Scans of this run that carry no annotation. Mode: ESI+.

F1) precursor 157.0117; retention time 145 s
m/z;intensité
139.0030;46
138.9258;9
121.0970;3
120.9520;7
111.0078;96
110.9707;15
108.9626;17
103.0020;3
102.9912;6
102.9395;5
92.9048;10
74.9316;18
68.9967;100

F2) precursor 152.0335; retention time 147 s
m/z;intensité
137.1026;20
124.0095;8
110.0351;34
96.0173;5
63.0066;33
59.0730;36
58.0653;100

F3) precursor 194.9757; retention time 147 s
m/z;intensité
176.9108;15
163.0017;56
150.8700;16
136.0455;53
113.1552;5
86.9633;9
84.9581;14
80.9500;11
59.0681;28
58.0636;100

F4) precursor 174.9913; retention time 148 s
m/z;intensité
174.9906;100
158.9057;12
157.0135;46
156.9635;8
156.9299;11
154.9685;10
147.0305;37
146.8985;10
142.9482;5
139.0029;50
129.0183;91
128.9887;18
115.0013;6
111.0443;5
111.0065;10
100.9888;6
82.9424;10
68.9977;8

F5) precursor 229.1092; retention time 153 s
m/z;intensité
229.1088;69
219.9112;6
210.9820;3
210.9055;7
197.9012;4
196.8868;7
193.1313;17
182.9392;9
171.1496;100
136.9302;6
84.9596;3
55.0546;3

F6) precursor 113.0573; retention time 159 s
m/z;intensité
95.0088;31
94.9875;6
85.0272;14
80.9502;30
76.9982;32
76.9486;3
76.9275;100
75.0027;34
58.9677;51
56.9657;41

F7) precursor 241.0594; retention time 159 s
m/z;intensité
208.9082;2
204.9047;3
190.8237;6
186.8294;5
181.0260;100
179.9292;8
168.1003;9
158.8971;3
152.0707;10
142.9464;19
136.9311;6
130.8861;11
82.9437;4
62.0687;3
61.0404;85

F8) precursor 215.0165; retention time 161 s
m/z;intensité
215.0185;17
196.8973;9
196.8565;3
184.9505;7
183.1869;2
178.9040;4
168.9460;3
158.9533;3
140.9151;4
136.9309;100
118.9234;22
102.9686;12
84.0802;10
68.9814;22

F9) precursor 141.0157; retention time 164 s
m/z;intensité
122.9889;12
122.9129;27
112.9705;20
95.0055;31
90.9785;17
82.9431;47
82.0541;29
80.9456;16
79.0624;4
79.0466;2
79.0163;57
76.9993;41
76.9295;100
56.9627;10

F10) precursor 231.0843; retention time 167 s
m/z;intensité
196.9010;100
195.0473;35
186.9120;12
184.8942;40
182.9819;30
181.8992;38
180.8812;32
168.9827;28
167.0543;40
152.9043;18
141.0017;18
130.8861;12
113.0557;22
84.9562;19
78.9844;25
68.9840;55
56.9653;16
55.0539;24

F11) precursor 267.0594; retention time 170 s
m/z;intensité
267.0563;7
248.9077;6
234.9102;8
230.9598;16
230.9042;14
222.0174;10
220.9206;10
216.8991;11
206.8980;16
203.8860;5
198.9301;22
195.1821;5
190.0848;5
162.0374;8
136.9307;100
103.0135;11
85.9544;15
80.9478;19

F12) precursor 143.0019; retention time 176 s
m/z;intensité
143.0033;100
124.9898;10
124.9363;15
115.0377;4
110.9466;5
105.0056;19
100.9890;48
100.9319;20
92.9707;8

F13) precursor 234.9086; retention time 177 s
m/z;intensité
234.9068;100
217.0578;2
216.9887;3
216.9350;2
216.8957;10
216.8539;8
205.0233;8
202.9885;2
202.9614;14
196.8712;4
189.0043;10
184.9410;7
177.0634;4
136.9294;9
80.9463;7

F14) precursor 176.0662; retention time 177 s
m/z;intensité
176.0643;100
159.0009;8
158.9012;32
118.9413;22
86.9893;20
85.9645;28
84.9585;54
80.9462;4
70.0649;24

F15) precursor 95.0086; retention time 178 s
m/z;intensité
95.0094;100
92.9913;9
86.0181;6
77.9298;8
76.9984;10
76.9637;9
76.9283;15
75.0001;8
64.9963;2

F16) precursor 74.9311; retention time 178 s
m/z;intensité
74.9309;100
56.9624;3
56.5098;6

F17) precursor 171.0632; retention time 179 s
m/z;intensité
171.0640;100
155.9012;10
154.1202;2
152.9795;33
152.8541;8
142.9485;3
138.9627;2
138.9314;5
134.9426;11
72.0829;2
51.0217;6

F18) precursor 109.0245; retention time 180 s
m/z;intensité
109.0248;100
91.0149;1
90.9799;30
81.0343;2
79.0115;13
76.9276;6

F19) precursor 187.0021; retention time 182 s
m/z;intensité
168.9491;11
158.9014;4
157.9258;4
154.9779;13
150.9073;6
143.0243;7
140.9513;4
138.9786;9
136.9774;3
136.9318;100
127.0388;4
124.9603;10
122.9678;3
118.9206;11
111.0530;4
102.9946;9
90.9014;7
85.0659;4

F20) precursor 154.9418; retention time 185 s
m/z;intensité
154.9400;24
137.0248;3
136.9817;3
136.9305;100
123.0328;3
123.0038;24
122.9287;12
101.0080;2
95.0066;2

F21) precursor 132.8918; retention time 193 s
m/z;intensité
132.8897;9
114.9880;5
101.0086;100
100.9327;3
88.9682;18
88.9103;2
84.9601;3
68.9826;6
68.9638;3
57.0205;3

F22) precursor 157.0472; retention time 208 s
m/z;intensité
139.0689;10
138.9637;45
136.9298;18
121.0040;42
92.9190;15
92.9006;100
74.9320;26

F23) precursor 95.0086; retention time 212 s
m/z;intensité
95.0090;100
92.9939;15
76.9629;16
76.9264;15
64.9964;5
63.9694;2
62.9451;2

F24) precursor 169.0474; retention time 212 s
m/z;intensité
137.0195;9
136.9312;100
133.0257;25
132.9848;4
131.9337;3
120.9752;3
119.1540;2
118.9206;69
106.9446;6
104.9409;6
95.0077;12
93.0162;5
90.9504;4
84.9591;4
80.9949;4
68.9808;4
59.9307;3

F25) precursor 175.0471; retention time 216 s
m/z;intensité
175.0471;23
170.9363;18
156.9665;18
142.9486;77
138.9521;20
138.9270;22
128.9847;55
124.9570;12
124.9369;28
119.9372;30
113.0452;25
111.0098;26
100.9924;55
84.9589;65
74.9315;12
60.0571;33
56.9652;100
52.9413;12

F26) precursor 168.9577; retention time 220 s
m/z;intensité
168.9580;56
154.9313;3
151.0348;10
150.8961;5
136.9311;100
136.8810;3
132.8856;4

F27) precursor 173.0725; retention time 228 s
m/z;intensité
154.9728;29
141.0049;10
140.9566;43
136.9313;100
134.9427;15
128.9444;20
124.9643;33
123.0046;11
122.9489;9
122.9109;10
118.9218;29
108.9745;9
106.9532;13
98.9935;45
70.9786;12
69.0711;36
68.9827;26
60.9597;13

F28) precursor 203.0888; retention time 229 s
m/z;intensité
203.0900;100
193.8654;6
185.0052;47
184.9658;7
184.8278;3
171.1097;1
171.0636;11
170.9910;25
170.9184;14
167.9283;1
167.8932;15
164.9303;9
157.0193;9
152.9794;19
80.9478;3

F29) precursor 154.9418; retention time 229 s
m/z;intensité
154.9412;28
137.0278;2
136.9797;3
136.9320;81
136.8843;3
123.0031;100
122.9286;15
118.9693;2
95.0069;2

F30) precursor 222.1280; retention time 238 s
m/z;intensité
222.1283;100
204.0897;4
193.8542;7
187.0340;8
178.9012;4
176.9186;5
176.1535;3
174.8792;5
172.9398;11
171.9130;3
164.9254;13
163.0366;12
159.1006;13
157.9340;6
130.8902;8
129.9972;7
84.9575;21
64.0888;2

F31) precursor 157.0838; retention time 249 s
m/z;intensité
157.0806;100
148.9607;88
121.9516;45
120.9256;26
119.0405;10
118.9208;14
110.9751;59
92.8998;21
84.9579;65
74.9372;8
62.9894;60

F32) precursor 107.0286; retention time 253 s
m/z;intensité
107.0289;100
105.0106;4
97.9571;6
89.0206;7
88.9518;2
79.0546;5
77.0166;9
74.9996;5
74.9623;1
74.9313;23
59.0071;4

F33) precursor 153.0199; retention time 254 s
m/z;intensité
153.0172;100
136.9311;5
136.0371;1
135.0205;12
134.9767;6
134.9555;3
134.8818;3
129.9539;3
127.0333;1
122.9681;4
121.0059;4
120.9790;9
120.9566;1
106.9627;2
88.9504;1
87.9415;1

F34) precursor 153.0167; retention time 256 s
m/z;intensité
136.0429;30
135.0210;17
122.9686;100
121.0051;20
120.9513;48
120.9298;25
118.9217;28
116.9317;31
111.0804;20
105.0099;88
104.9608;39
102.9956;21
102.9611;22
90.8999;45
88.9788;23
88.9531;93
74.9324;33
63.0057;16

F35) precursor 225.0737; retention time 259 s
m/z;intensité
225.0745;45
202.9119;18
192.9419;20
189.9183;27
189.0364;30
188.9704;49
188.9335;72
183.9056;38
180.9193;11
166.0849;15
164.9320;14
160.9385;48
159.9149;15
156.9589;57
145.9844;16
145.0293;48
90.9767;100
84.9588;70

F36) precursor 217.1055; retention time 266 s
m/z;intensité
217.1042;100
199.0583;3
198.9258;10
198.8956;6
184.8351;2
180.9788;8
170.9305;4
156.9509;8
156.8890;21
154.9831;13
139.1223;5
138.9290;9
136.9867;11
125.9363;4
121.9246;3
98.9865;3
90.9763;4
84.9594;19

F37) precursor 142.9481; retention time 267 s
m/z;intensité
142.9471;100
126.9530;4
125.0370;1
124.9954;13
124.9697;2
124.9383;2
110.9878;1
110.9457;29
106.9571;9
98.9870;6
92.9681;4
83.0199;6
74.9305;3
60.9490;9

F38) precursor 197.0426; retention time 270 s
m/z;intensité
197.0421;100
179.0697;2
178.9742;2
178.9083;1
166.9728;2
165.0567;2
164.9678;2
164.9465;5
164.9180;4
162.9342;2
154.9395;2
136.9301;10
100.9899;5
84.9586;4

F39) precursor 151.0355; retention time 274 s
m/z;intensité
151.0354;100
133.0262;56
132.9980;3
132.8908;34
122.9518;6
122.9056;4
119.0107;8
118.9847;7
118.9742;8
118.9425;8
111.9950;8
105.9647;4
103.1401;2
88.9519;7
84.9603;6
82.9439;4
74.9292;2
55.0133;14

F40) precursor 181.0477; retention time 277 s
m/z;intensité
162.9349;8
155.0001;8
149.0210;16
145.0266;9
144.9282;5
134.9410;32
132.9898;3
132.9521;13
132.9216;4
121.0066;4
116.9334;7
108.0774;5
104.9486;15
103.9570;6
84.9608;100

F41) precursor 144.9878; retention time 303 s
m/z;intensité
144.9915;73
126.9883;6
126.9681;5
126.9340;14
125.9378;13
116.9840;3
112.9741;8
110.9416;12
109.0244;5
108.9550;3
98.9718;5
84.9601;100

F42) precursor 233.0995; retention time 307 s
m/z;intensité
233.0981;100
215.2287;2
214.9979;10
214.9618;14
214.9312;12
214.9118;11
201.0451;3
200.9639;5
200.9399;3
200.9188;2
200.8061;9
187.1427;9
186.9855;2
182.9598;4
143.0218;3
137.0315;3
127.0359;9
122.0098;11

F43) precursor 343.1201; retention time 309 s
m/z;intensité
322.9043;4
307.1472;21
292.8621;4
282.9433;3
280.8507;4
275.0742;4
274.8429;4
273.8050;3
249.1008;8
236.0669;3
209.0254;100
198.9052;4
189.0418;5
173.0497;64
171.0310;4
157.0838;5
103.0026;3
80.9447;4

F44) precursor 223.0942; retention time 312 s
m/z;intensité
223.0904;100
204.9581;8
204.8951;11
190.9155;17
177.0499;8
175.0284;24
172.9339;19
163.0165;28
160.1096;34
155.0408;24
125.0222;95
111.0231;3
84.9604;50
83.0173;40
68.9807;25

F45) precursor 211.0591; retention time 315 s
m/z;intensité
211.0574;53
178.9970;5
178.9598;81
178.9045;44
178.8823;17
171.0369;93
164.9890;23
157.9565;5
157.9181;100
156.9541;23
155.9295;52
132.9684;45
86.9663;20
84.9611;90
80.9485;30

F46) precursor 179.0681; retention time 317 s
m/z;intensité
179.0677;100
170.9213;4
162.9214;5
161.0195;12
160.9807;10
147.0149;3
146.9986;4
146.9377;21
144.9319;10
144.8874;13
143.0400;11
132.9577;4
124.9865;2
117.0256;6
115.0744;2
109.9398;16
87.9710;10
83.0481;3

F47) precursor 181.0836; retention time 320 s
m/z;intensité
181.0831;25
162.9345;10
150.9638;16
149.0004;13
133.0220;8
123.0399;19
122.9682;9
120.9805;9
116.9758;7
104.9923;8
102.9392;6
99.9448;15
93.0016;6
88.9733;6
85.0073;5
84.9593;100
83.0074;11
70.0647;13

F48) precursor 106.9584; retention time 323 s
m/z;intensité
106.9576;69
105.0123;5
97.9586;35
89.0169;30
88.9917;3
88.9536;8
78.9949;3
77.0173;53
75.0032;5
74.9303;100
63.0255;5
59.0075;6

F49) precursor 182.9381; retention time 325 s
m/z;intensité
165.0472;13
165.0191;18
164.9796;3
164.9169;37
151.0280;5
150.9239;10
136.9314;100
84.9569;15

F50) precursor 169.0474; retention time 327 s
m/z;intensité
151.0213;3
136.9314;100
136.9098;7
133.0241;12
125.0259;4
123.0307;3
122.9531;2
119.0083;8
118.9202;47
108.9698;7
103.0133;4
102.9498;3
92.9660;4
60.9391;7
56.9636;11
54.9445;3

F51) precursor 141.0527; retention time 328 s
m/z;intensité
122.9476;18
122.9112;20
108.9774;24
97.0000;24
96.9400;7
95.0491;15
95.0232;4
95.0067;9
90.9002;3
85.9645;4
79.0529;3
79.0142;52
78.9855;7
76.9285;100
74.9284;12
69.9925;17
59.0056;9
58.9585;5

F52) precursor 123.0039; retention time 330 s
m/z;intensité
111.9908;9
106.9547;4
95.0085;10
92.9901;30
90.9800;57
90.9024;20
78.9855;12
76.9972;7
75.0014;10
64.9970;15
62.9811;13
58.9532;100

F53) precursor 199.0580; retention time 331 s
m/z;intensité
199.0574;100
184.9691;2
181.1373;1
181.1177;1
180.9734;11
180.9455;10
180.8899;12
167.9540;6
167.0048;2
166.9599;30
166.9131;13
163.8914;7
148.8620;2
111.0111;6
109.0499;8
84.9598;7

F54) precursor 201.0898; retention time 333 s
m/z;intensité
201.0925;100
182.9376;26
173.8940;8
169.0090;3
168.9564;45
167.9941;1
164.9677;2
144.9819;2
136.9311;31
98.9744;3
84.9944;6
80.9462;1

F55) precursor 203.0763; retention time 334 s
m/z;intensité
203.0734;100
185.0790;18
185.0409;26
185.0061;82
184.9645;7
184.9400;3
184.8845;7
183.9261;2
175.9240;13
171.0347;4
170.9887;35
170.9206;6
170.9005;7
157.0723;11
157.0451;10
149.0363;10
140.0498;10
83.0320;3

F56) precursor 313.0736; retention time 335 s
m/z;intensité
292.0655;3
277.0971;100
259.0873;2
244.8658;5
233.0710;63
215.0622;4
212.9003;2
197.0137;3
189.0433;15
178.9002;2
145.0202;12
100.9920;5
60.0526;2

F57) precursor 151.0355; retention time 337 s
m/z;intensité
151.0357;100
135.9477;13
133.9784;2
133.1580;1
133.0257;53
132.9026;5
122.9583;3
122.9475;7
119.0073;10
118.9833;20
116.9854;16
114.0107;2
106.9806;3
103.0121;10
86.9648;9

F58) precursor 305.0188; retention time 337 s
m/z;intensité
287.7981;8
287.1290;100
271.3392;6
268.9112;4
261.1333;12
250.0244;4
212.9666;5
206.9548;5
198.9904;4
197.0125;77
184.9745;4
169.0182;40
155.0042;6
151.9700;8
150.9705;39
124.9956;10
122.9745;7
84.9924;10

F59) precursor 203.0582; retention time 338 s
m/z;intensité
170.9882;17
167.0381;8
166.9930;37
154.9924;17
152.9791;100
152.9442;12
139.0014;10
138.9636;34
136.9841;7
124.1215;14
122.9683;24
116.9325;13
111.0093;10
96.9949;8
84.9570;11
81.9483;17
69.0173;10
56.9637;7

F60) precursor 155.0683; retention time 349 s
m/z;intensité
136.9313;88
134.9408;8
123.0036;39
122.9904;17
122.9461;15
118.9184;20
106.9546;21
100.9532;10
95.0083;100
93.0695;20
92.9919;20
90.9034;62
88.9780;9
84.9587;15
76.9982;32
64.9959;10
62.9826;13
60.9862;10

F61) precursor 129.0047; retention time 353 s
m/z;intensité
109.0216;5
101.0555;4
100.9519;7
97.0049;100
85.0110;10
84.9589;34
83.0115;10
81.0185;9
79.0142;7
76.9958;13
74.9285;6
71.0496;10
68.9970;7
68.9818;24
66.9923;7
59.0053;8
56.9420;11
55.0531;4

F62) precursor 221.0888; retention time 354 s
m/z;intensité
221.0878;56
203.0559;57
203.0181;24
192.8916;20
188.9097;20
176.8884;7
175.9523;37
175.0305;15
175.0033;23
172.8894;9
170.9438;13
156.9618;23
144.9201;33
142.9522;24
139.0017;30
128.9888;20
84.9591;100
68.9817;40

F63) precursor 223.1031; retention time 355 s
m/z;intensité
223.1062;100
204.9530;21
194.9279;34
193.1082;32
192.0978;33
190.9249;48
178.0851;39
176.9252;54
172.9316;25
172.9169;22
159.9429;37
156.9514;40
147.0412;38
146.9541;33
123.0159;19
98.9863;24
97.0634;26
84.9587;48

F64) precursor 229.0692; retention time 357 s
m/z;intensité
229.0678;100
214.9943;8
210.9532;12
202.9688;12
196.9202;8
192.8815;16
178.8816;9
171.9176;14
170.9324;19
169.0835;12
167.0677;6
166.9374;27
158.8988;20
152.9825;33
118.9210;24
114.1254;12
84.9618;36
77.0366;34

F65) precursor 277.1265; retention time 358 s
m/z;intensité
259.1135;100
258.9700;29
226.9267;31
226.9062;39
222.9757;18
173.0641;23
171.0621;54
155.0685;40
145.8939;27
142.0613;50
141.0522;28
134.9398;25
124.9915;45
112.0457;14
98.0372;17
84.9596;74
83.0104;63
52.9983;24

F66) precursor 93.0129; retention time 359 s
m/z;intensité
93.0123;100
90.9986;7
84.9628;3
75.0019;16
74.9310;10
60.9864;1
60.9499;9

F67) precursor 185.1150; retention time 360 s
m/z;intensité
185.1116;38
174.8794;9
166.9930;25
166.8618;8
153.0277;6
152.9815;26
136.9843;100
135.0211;14
124.9558;10
122.9677;32
120.9521;31
118.9170;3
117.0299;13
106.9753;5
104.9577;6
98.0624;5
97.0674;9
88.9521;8

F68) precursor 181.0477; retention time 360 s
m/z;intensité
162.9783;4
162.9375;10
152.9011;6
144.9788;7
138.9442;4
134.9423;87
133.0020;5
122.9677;8
118.9499;6
116.9320;16
104.9945;9
101.9313;5
93.0123;14
90.9987;12
88.9507;3
86.9492;5
84.9599;100
74.9318;5

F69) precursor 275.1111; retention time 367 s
m/z;intensité
275.1125;26
256.8409;8
243.0841;100
238.9291;12
225.9065;8
224.9638;11
224.9163;11
214.8678;9
210.9281;15
202.8846;8
192.9413;11
184.9378;13
178.8789;10
169.0814;7
161.0426;10
160.8987;13
152.9774;9
106.0265;8

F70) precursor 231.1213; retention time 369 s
m/z;intensité
231.1200;100
212.8714;6
199.0247;11
198.9404;2
195.0662;2
182.8907;2
180.9710;2
180.8770;2
156.8888;4
154.0250;4
153.0235;33
152.9025;3
124.9381;4
120.9544;2
107.0165;3
102.9819;4
84.9621;2
61.0382;3

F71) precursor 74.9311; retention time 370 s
m/z;intensité
74.9310;100
65.9749;1
50.9711;12

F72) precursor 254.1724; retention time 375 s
m/z;intensité
227.8759;29
217.9413;42
210.9068;13
208.8622;8
205.9205;13
204.8878;10
200.8824;17
187.9352;5
182.8654;26
176.0016;14
167.0677;5
159.9234;18
158.0960;8
141.0885;100
136.0722;94
128.9843;6
128.9410;11
128.0197;15

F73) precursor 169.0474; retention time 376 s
m/z;intensité
150.9931;5
145.0192;5
138.9837;11
136.9307;81
133.0220;17
119.0082;14
118.9210;100
109.0630;10
108.9694;6
106.9456;11
103.0158;4
98.9831;6
92.9986;5
90.9022;5
57.0684;6

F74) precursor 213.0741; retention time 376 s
m/z;intensité
194.9097;23
183.0330;18
180.8726;12
168.8942;25
166.9058;15
156.9968;16
153.9484;8
153.0880;9
153.0035;7
150.9646;21
149.9421;4
148.9214;5
146.9900;13
134.9395;19
130.9465;8
84.9606;100

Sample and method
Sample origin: Mus musculus
Acquired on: 6545 Q-TOF LC/MS
Preparation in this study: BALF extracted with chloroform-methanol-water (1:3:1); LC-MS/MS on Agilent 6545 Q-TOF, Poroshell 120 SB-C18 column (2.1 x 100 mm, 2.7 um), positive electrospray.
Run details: extract: chloroform-methanol-water (1:3:1); treatment: LPS, no vesicle treatment; latitude and longitude as deposited: 40.00 N, 83.02 W; health: ARDS (acute respiratory distress syndrome); material: bronchoalveolar lavage fluid
Data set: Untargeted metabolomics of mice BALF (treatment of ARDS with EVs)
